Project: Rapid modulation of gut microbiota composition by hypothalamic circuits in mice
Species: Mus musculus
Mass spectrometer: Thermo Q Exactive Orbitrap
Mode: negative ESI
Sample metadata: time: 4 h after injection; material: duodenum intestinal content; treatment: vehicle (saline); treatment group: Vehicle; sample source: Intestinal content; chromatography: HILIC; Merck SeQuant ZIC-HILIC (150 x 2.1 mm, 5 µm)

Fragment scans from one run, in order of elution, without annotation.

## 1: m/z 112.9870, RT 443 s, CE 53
68.996 <100>
112.988 <4>

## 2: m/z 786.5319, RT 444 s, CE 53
78.959 <100>
152.998 <6>
283.264 <9>
284.270 <7>

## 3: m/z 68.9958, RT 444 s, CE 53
56.771 <73>
67.007 <100>

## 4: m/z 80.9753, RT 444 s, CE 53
56.050 <100>

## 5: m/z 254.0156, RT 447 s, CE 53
61.988 <100>

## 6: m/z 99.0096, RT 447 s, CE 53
54.025 <45>
59.989 <40>
67.057 <47>
71.014 <91>
72.944 <44>
91.992 <100>

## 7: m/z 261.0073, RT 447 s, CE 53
57.034 <8>
79.958 <10>
80.917 <13>
95.051 <97>
122.039 <9>
137.062 <100>
195.105 <7>
261.007 <37>

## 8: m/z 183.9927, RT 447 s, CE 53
68.996 <100>
69.999 <63>
80.966 <21>
81.978 <7>
91.991 <14>
112.988 <11>
113.991 <13>

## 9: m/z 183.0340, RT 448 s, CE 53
68.996 <100>
80.966 <5>
112.987 <26>

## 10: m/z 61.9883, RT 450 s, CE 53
61.988 <100>

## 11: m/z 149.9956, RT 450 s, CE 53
62.461 <25>
106.006 <68>
119.054 <29>
149.996 <100>

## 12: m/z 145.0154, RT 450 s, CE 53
53.058 <17>
57.035 <23>
91.990 <100>
101.026 <34>

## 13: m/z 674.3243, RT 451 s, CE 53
79.958 <100>
80.966 <15>
106.982 <12>
124.009 <5>
512.269 <32>
674.325 <52>

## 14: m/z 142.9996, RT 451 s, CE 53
53.003 <34>
58.927 <32>
69.946 <40>
91.990 <100>
133.102 <44>

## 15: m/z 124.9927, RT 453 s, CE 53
79.958 <100>
94.982 <17>
106.982 <6>
124.993 <40>

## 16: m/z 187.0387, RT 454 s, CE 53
52.954 <82>
60.016 <88>
63.960 <94>
79.894 <99>
130.129 <100>

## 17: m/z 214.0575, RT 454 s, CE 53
61.988 <100>
91.993 <7>

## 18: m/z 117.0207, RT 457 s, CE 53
73.030 <100>
99.010 <8>
117.021 <23>

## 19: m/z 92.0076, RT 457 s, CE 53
58.745 <92>
62.540 <78>
80.383 <100>
87.590 <99>

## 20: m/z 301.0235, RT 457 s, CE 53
79.958 <100>
91.993 <7>
94.982 <19>
106.983 <5>
124.993 <35>

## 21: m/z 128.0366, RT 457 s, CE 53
50.040 <7>
57.975 <8>
81.954 <14>
91.989 <13>
128.037 <100>

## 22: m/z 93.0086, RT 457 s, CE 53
64.007 <32>
65.015 <95>
84.724 <37>
86.560 <34>
93.011 <100>

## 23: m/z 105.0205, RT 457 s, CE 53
59.014 <27>
68.901 <10>
72.993 <45>
75.009 <37>
105.021 <100>

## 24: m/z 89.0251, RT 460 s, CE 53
53.989 <1>
71.014 <3>
87.009 <2>
89.025 <100>

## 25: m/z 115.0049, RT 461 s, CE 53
65.045 <43>
71.014 <68>
87.010 <90>
91.990 <100>

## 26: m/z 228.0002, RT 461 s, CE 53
59.014 <44>
71.014 <52>
80.990 <40>
91.990 <100>
119.876 <44>

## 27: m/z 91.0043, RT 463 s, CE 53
52.797 <79>
55.830 <69>
70.781 <73>
75.579 <100>

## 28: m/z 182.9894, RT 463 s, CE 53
68.996 <100>
112.987 <25>

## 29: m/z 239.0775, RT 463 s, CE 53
61.988 <92>
71.014 <20>
87.010 <57>
88.013 <42>
91.991 <100>
105.863 <22>
141.950 <21>
176.029 <29>

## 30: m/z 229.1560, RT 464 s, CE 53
68.996 <100>
112.987 <29>
182.990 <9>

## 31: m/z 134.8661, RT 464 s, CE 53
55.961 <4>
89.025 <15>
91.989 <9>
91.994 <6>
92.026 <16>
134.867 <100>

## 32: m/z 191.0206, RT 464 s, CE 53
59.014 <72>
60.928 <45>
71.014 <97>
74.054 <54>
76.890 <60>
91.991 <90>
112.990 <100>
153.042 <55>
179.025 <56>

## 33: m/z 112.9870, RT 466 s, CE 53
68.996 <100>

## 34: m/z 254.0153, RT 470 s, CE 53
61.988 <100>
91.990 <10>

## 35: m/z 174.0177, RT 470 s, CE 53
85.225 <46>
88.993 <41>
91.991 <100>

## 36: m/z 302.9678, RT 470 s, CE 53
56.088 <18>
71.014 <19>
81.008 <20>
87.009 <100>
91.992 <52>
95.910 <17>
115.006 <38>
126.907 <28>
142.153 <16>
154.817 <16>
175.026 <38>

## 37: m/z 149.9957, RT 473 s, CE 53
105.003 <52>
106.006 <78>
146.990 <49>
149.996 <100>

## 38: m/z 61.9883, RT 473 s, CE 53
61.988 <100>

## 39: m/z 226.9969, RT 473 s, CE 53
58.031 <32>
71.014 <100>
91.988 <88>
91.994 <77>
111.011 <37>
112.990 <99>

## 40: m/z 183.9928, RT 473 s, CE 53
68.996 <100>
69.999 <43>
70.994 <6>
91.989 <10>
91.993 <8>
112.987 <9>
113.990 <25>

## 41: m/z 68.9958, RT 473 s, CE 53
69.009 <100>

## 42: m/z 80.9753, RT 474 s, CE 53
51.175 <79>
66.140 <97>
67.206 <100>

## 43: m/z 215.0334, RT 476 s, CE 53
59.014 <53>
91.988 <75>
91.993 <100>
143.361 <66>
157.719 <59>

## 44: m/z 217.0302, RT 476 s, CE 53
70.915 <63>
71.014 <68>
91.993 <100>
104.054 <62>
191.003 <66>
199.124 <65>
206.835 <70>

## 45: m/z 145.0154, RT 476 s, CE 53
54.054 <35>
91.993 <100>
101.026 <63>
133.168 <49>

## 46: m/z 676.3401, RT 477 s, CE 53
79.958 <100>
80.966 <13>
106.982 <12>
124.009 <4>
514.285 <21>
676.342 <43>

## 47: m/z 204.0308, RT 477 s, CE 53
52.067 <12>
81.955 <13>
116.052 <72>
131.039 <32>
159.034 <24>
160.042 <100>
195.060 <16>

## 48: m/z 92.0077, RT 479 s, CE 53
53.940 <100>

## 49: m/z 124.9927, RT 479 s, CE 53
80.966 <100>

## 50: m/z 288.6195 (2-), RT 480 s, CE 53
79.958 <78>
80.966 <9>
91.993 <4>
96.961 <100>
106.982 <5>
288.620 <14>
480.280 <21>

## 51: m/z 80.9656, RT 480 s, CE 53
50.100 <1>
51.147 <1>
63.962 <2>
69.489 <1>
80.966 <100>

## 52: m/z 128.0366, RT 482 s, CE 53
55.353 <6>
82.427 <7>
85.039 <9>
85.814 <7>
122.699 <8>
128.037 <100>

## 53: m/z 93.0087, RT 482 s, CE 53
64.234 <32>
65.015 <52>
78.404 <31>
93.011 <100>

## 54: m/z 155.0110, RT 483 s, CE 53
51.210 <7>
59.812 <8>
63.575 <8>
65.890 <7>
66.429 <9>
111.022 <100>

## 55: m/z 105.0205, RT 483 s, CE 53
57.013 <23>
59.014 <57>
72.994 <25>
75.009 <39>
91.990 <31>
105.021 <100>

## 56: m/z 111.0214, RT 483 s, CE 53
50.901 <30>
70.735 <28>
71.307 <32>
91.990 <70>
111.022 <100>

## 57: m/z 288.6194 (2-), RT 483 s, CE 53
54.799 <5>
79.958 <96>
80.966 <9>
91.991 <11>
96.961 <100>
106.982 <6>
128.785 <5>
141.400 <5>
202.122 <6>
208.846 <5>
310.307 <6>
480.280 <15>
481.277 <6>
569.427 <5>

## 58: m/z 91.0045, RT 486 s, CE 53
77.691 <100>

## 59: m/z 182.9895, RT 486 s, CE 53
68.996 <100>
112.987 <25>

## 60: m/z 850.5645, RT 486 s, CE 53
66.981 <6>
78.959 <100>
91.988 <18>
91.994 <32>
255.233 <13>
355.146 <8>
493.908 <8>
780.334 <8>
790.546 <24>
850.567 <44>
